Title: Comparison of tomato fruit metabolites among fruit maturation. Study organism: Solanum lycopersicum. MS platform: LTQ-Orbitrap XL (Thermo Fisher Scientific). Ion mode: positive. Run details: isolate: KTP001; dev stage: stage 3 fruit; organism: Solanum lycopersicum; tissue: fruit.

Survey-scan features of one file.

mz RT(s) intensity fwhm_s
327.132 3839 4.5e4 7
199.318 3841 6.0e4 43
235.188 3845 3.7e4 24
540.612 3849 4.2e4 17
327.133 3853 5.3e4 13
199.312 3853 5.0e4 21
282.222 3853 3.4e4 60
578.254 3854 3.3e4 15
327.127 3858 3.3e4 13
199.315 3864 5.5e4 28
199.317 3869 6.2e4 11
235.175 3869 5.8e4 13
327.153 3873 5.0e4 9
327.147 3879 4.3e4 28
199.318 3882 6.3e4 17
235.174 3882 5.0e4 56
578.329 3882 4.0e4 9
327.140 3886 3.7e4 15
235.184 3898 7.4e4 49
199.311 3903 4.6e4 11
327.157 3903 3.4e4 26
578.186 3903 3.3e4 45
811.919 3905 3.3e4 41
199.313 3907 5.0e4 26
534.936 3916 5.0e4 8
540.947 3916 3.4e4 21
327.137 3920 4.9e4 19
371.101 3922 6.6e4 15
554.176 3922 4.0e4 15
577.849 3928 3.3e4 15
235.185 3929 1.1e5 11
577.941 3929 3.9e4 19
235.175 3931 8.1e4 45
578.026 3931 4.0e4 13
199.314 3937 7.0e4 26
578.159 3937 3.5e4 15
327.145 3939 5.1e4 28
578.230 3941 3.5e4 13
199.309 3941 3.4e4 13
199.311 3942 5.0e4 15
121.101 3946 3.8e4 133
104.107 3948 4.0e4 30
578.043 3954 3.3e4 13
327.133 3957 6.6e4 17
577.944 3957 3.4e4 15
327.152 3963 4.9e4 19
235.184 3969 1.2e5 53
235.176 3969 7.6e4 11
231.106 3969 4.1e4 417
376.047 3969 3.6e4 21
199.312 3988 5.9e4 36
578.085 3991 3.9e4 17
540.612 3993 5.0e4 11
284.295 4003 2.1e5 21
327.166 4003 4.0e4 30
327.175 4004 3.9e4 27
235.188 4004 3.7e4 15
578.112 4004 3.6e4 13
312.998 4020 4.0e4 66
199.315 4021 6.0e4 34
327.160 4021 5.0e4 21
578.035 4023 3.9e4 7
256.082 4025 4.4e4 240
577.825 4025 3.4e4 11
235.185 4031 9.1e4 38
327.170 4031 4.0e4 9
327.179 4033 6.5e4 13
577.863 4033 4.0e4 6
235.175 4046 8.7e4 9
384.347 4046 4.6e4 34
578.172 4050 3.2e4 36
338.342 4052 5.4e4 30
327.147 4061 3.9e4 17
219.076 4067 6.4e4 981
199.309 4069 6.9e4 17
310.310 4069 6.9e4 21
578.130 4069 3.9e4 13
327.136 4070 5.0e4 15
578.265 4070 3.4e4 19
199.313 4072 6.1e4 8
578.251 4078 3.3e4 28
327.136 4087 3.4e4 9
199.311 4091 5.5e4 23
235.184 4093 7.3e4 23
327.188 4093 3.6e4 8
235.175 4097 7.1e4 19
235.176 4097 6.2e4 23
327.168 4099 4.0e4 21
577.803 4101 3.4e4 11
327.181 4106 3.7e4 9
818.412 4110 4.6e4 15
199.306 4112 4.6e4 11
577.965 4116 3.4e4 15
327.145 4123 4.7e4 15
230.102 4135 3.3e5 564
578.037 4135 3.9e4 13
235.184 4139 8.7e4 34
204.087 4139 4.7e4 713
327.174 4143 3.9e4 11
199.304 4146 5.6e4 8
818.914 4146 3.5e4 32
578.136 4148 3.3e4 32
327.166 4152 3.6e4 13
818.412 4154 3.7e4 27
199.308 4165 6.2e4 13
578.197 4169 4.3e4 15
578.296 4169 4.0e4 8
327.161 4171 3.7e4 48
378.044 4179 3.2e4 118
235.175 4182 6.3e4 52
199.306 4186 6.4e4 15
578.159 4186 3.4e4 11
235.186 4188 5.4e4 19
578.218 4190 3.2e4 46
199.304 4192 5.9e4 17
327.173 4192 4.4e4 13
123.080 4202 1.2e5 970
327.150 4202 4.6e4 11
578.230 4202 3.9e4 8
578.275 4202 3.3e4 11
327.179 4207 3.6e4 11
540.612 4209 4.6e4 25
327.164 4213 4.6e4 11
191.082 4217 3.5e4 57
578.423 4217 3.5e4 8
199.302 4219 5.5e4 25
578.126 4219 3.3e4 13
235.186 4221 5.9e4 77
235.176 4224 5.3e4 29
199.300 4226 4.6e4 32
327.179 4242 4.2e4 13
327.174 4245 4.3e4 13
199.305 4247 6.1e4 19
578.324 4247 3.3e4 25
235.174 4251 4.0e4 34
235.176 4255 5.7e4 65
578.293 4255 3.8e4 25
327.161 4255 3.4e4 13
540.612 4257 6.1e4 19
199.303 4261 4.9e4 15
540.947 4263 4.8e4 46
235.189 4263 3.9e4 23
534.937 4265 5.1e4 19
327.171 4268 3.3e4 25
327.178 4270 3.5e4 19
628.195 4282 4.3e4 17
199.304 4286 5.2e4 21
327.154 4289 4.2e4 13
130.050 4291 3.3e5 10
235.176 4293 6.8e4 33
327.161 4293 3.4e4 15
238.071 4303 1.2e5 1543
578.131 4303 3.5e4 23
199.305 4305 6.2e4 13
327.173 4305 5.7e4 11
577.830 4305 3.9e4 17
577.981 4305 3.5e4 8
578.018 4311 3.4e4 17
327.167 4312 5.5e4 29
199.308 4314 5.0e4 10
235.184 4322 1.3e5 19
378.044 4322 4.2e4 40
534.937 4328 4.5e4 23
111.020 4336 6.2e4 31
578.371 4336 3.4e4 15
235.176 4339 6.5e4 69
327.160 4341 4.3e4 27
327.152 4345 4.8e4 10
199.301 4353 4.7e4 25
534.937 4359 3.6e4 25
235.174 4360 5.7e4 46
199.298 4360 3.7e4 15
235.184 4362 9.9e4 15
327.176 4362 3.7e4 31
818.412 4368 3.7e4 8
130.050 4376 3.3e5 204
199.296 4376 4.9e4 48
199.292 4378 3.3e4 8
199.294 4384 4.7e4 17
540.947 4385 4.9e4 44
327.179 4387 4.0e4 33
327.191 4391 3.5e4 37
327.185 4395 3.6e4 35
279.159 4401 4.4e4 35
391.284 4405 2.9e5 29
149.023 4405 7.0e4 31
261.148 4405 3.9e4 27
235.186 4411 7.7e4 34
235.176 4411 7.1e4 39
327.172 4416 4.2e4 31
199.293 4418 5.1e4 21
235.184 4422 1.2e5 34
327.180 4422 3.6e4 19
327.156 4434 4.2e4 8
378.044 4434 3.6e4 43
578.011 4434 3.6e4 15
235.176 4438 8.5e4 21
535.271 4441 3.7e4 32
327.181 4445 4.2e4 7
321.315 4447 3.3e4 24
